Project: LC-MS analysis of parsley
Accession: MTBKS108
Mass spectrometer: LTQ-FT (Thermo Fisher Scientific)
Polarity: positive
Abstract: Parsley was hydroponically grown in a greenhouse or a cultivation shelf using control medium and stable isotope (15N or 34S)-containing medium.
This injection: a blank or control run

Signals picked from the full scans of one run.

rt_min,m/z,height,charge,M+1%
11.76,249.2057,6.8e3,1,17
11.76,287.2215,6.5e3,-,-
11.76,1381.2379,4.9e3,-,-
11.76,480.4524,4.5e3,-,-
11.81,613.9012,5.3e3,-,-
11.81,199.9878,4.8e3,-,-
11.81,232.9799,4.3e3,-,-
11.81,690.6440,4.2e3,-,-
11.85,581.5917,7.9e3,-,-
11.85,650.0118,6.8e3,-,-
11.85,736.6773,5.1e3,-,-
11.89,1104.9845,4.3e3,-,-
11.92,279.1588,4.2e3,-,-
11.96,581.6127,5.9e3,-,-
11.96,613.9224,4.2e3,-,-
12.00,581.6356,4.7e3,-,-
12.03,526.2166,5.5e3,-,-
12.15,249.2058,8.8e3,-,-
12.15,526.1990,6.7e3,-,-
12.18,526.1824,5.5e3,-,-
12.18,480.4272,4.3e3,-,-
12.22,304.2479,7.5e3,-,-
12.41,526.2171,5.1e3,-,-
12.44,581.6094,8.2e3,-,-
12.44,650.0317,7.4e3,-,-
12.44,613.9198,5.1e3,-,-
12.44,736.7004,4.9e3,-,-
12.52,249.2058,7.4e3,-,-
12.56,304.2479,7.3e3,-,-
12.56,581.5774,5.8e3,-,-
12.56,526.1912,5.1e3,-,-
12.59,581.5864,7.9e3,-,-
12.59,650.0059,6.9e3,-,-
12.59,526.1995,6.3e3,-,-
12.63,613.8952,5.0e3,-,-
12.67,1381.2122,4.8e3,-,-
12.67,294.2636,4.1e3,-,-
12.70,613.9050,5.6e3,-,-
12.70,480.4495,5.5e3,-,-
12.70,392.2872,4.9e3,-,-
12.74,581.6191,6.2e3,-,-
12.74,526.2288,5.7e3,-,-
12.85,526.2197,7.8e3,-,-
12.85,287.2214,6.1e3,1,26
12.85,690.6564,5.2e3,-,-
12.89,581.6098,8.1e3,-,-
12.89,650.0322,7.3e3,-,-
12.89,480.4611,5.9e3,-,-
12.89,613.9193,5.8e3,-,-
12.89,736.6982,5.1e3,-,-
12.89,552.5295,4.8e3,-,-
13.00,238.1455,5.5e3,-,-
13.04,338.1786,4.8e3,-,-
13.08,526.2339,5.6e3,-,-
13.08,581.6262,5.5e3,-,-
13.08,650.0521,4.6e3,-,-
13.11,287.2215,5.9e3,-,-
13.11,172.1694,5.5e3,-,-
13.15,526.1907,6.6e3,-,-
13.26,1105.0261,4.5e3,-,-
13.30,613.9080,4.9e3,-,-
13.30,552.5187,4.1e3,-,-
13.34,266.2324,7.7e3,-,-
13.34,249.2059,7.4e3,-,-
13.41,650.0067,5.4e3,-,-
13.45,287.2212,5.7e3,-,-
13.48,581.6170,8.2e3,-,-
13.48,650.0356,6.9e3,-,-
13.48,526.2252,6.8e3,-,-
13.48,613.9280,5.1e3,-,-
13.48,480.4658,4.5e3,-,-
13.60,552.5082,4.2e3,-,-
13.67,526.2203,7.1e3,-,-
13.67,172.1694,4.9e3,-,-
13.71,581.6020,8.9e3,-,-
13.71,526.2125,7.6e3,-,-
13.71,480.4558,5.4e3,-,-
13.71,736.6880,5.1e3,-,-
13.71,690.6464,5.1e3,-,-
13.71,552.5190,4.7e3,-,-
13.75,442.0181,4.1e3,-,-
13.75,850.0187,4.1e3,-,-
13.78,562.9529,9.4e3,-,-
13.78,519.2124,8.5e3,1,33
13.78,562.0732,7.8e3,-,-
13.78,480.4358,7.6e3,-,-
13.78,516.9735,7.5e3,-,-
13.78,552.4991,5.5e3,-,-
13.78,610.5670,4.7e3,-,-
13.78,482.1019,4.2e3,-,-
13.82,581.5875,9.4e3,-,-
13.82,526.2034,8.9e3,-,-
13.82,650.0089,8.7e3,-,-
13.82,552.5082,4.5e3,-,-
13.85,1105.0120,4.5e3,-,-
13.93,437.3450,4.3e3,-,-
14.00,526.1957,7.1e3,-,-
14.00,480.4424,6.4e3,-,-
14.07,526.1890,5.9e3,-,-
14.07,294.2636,4.3e3,-,-
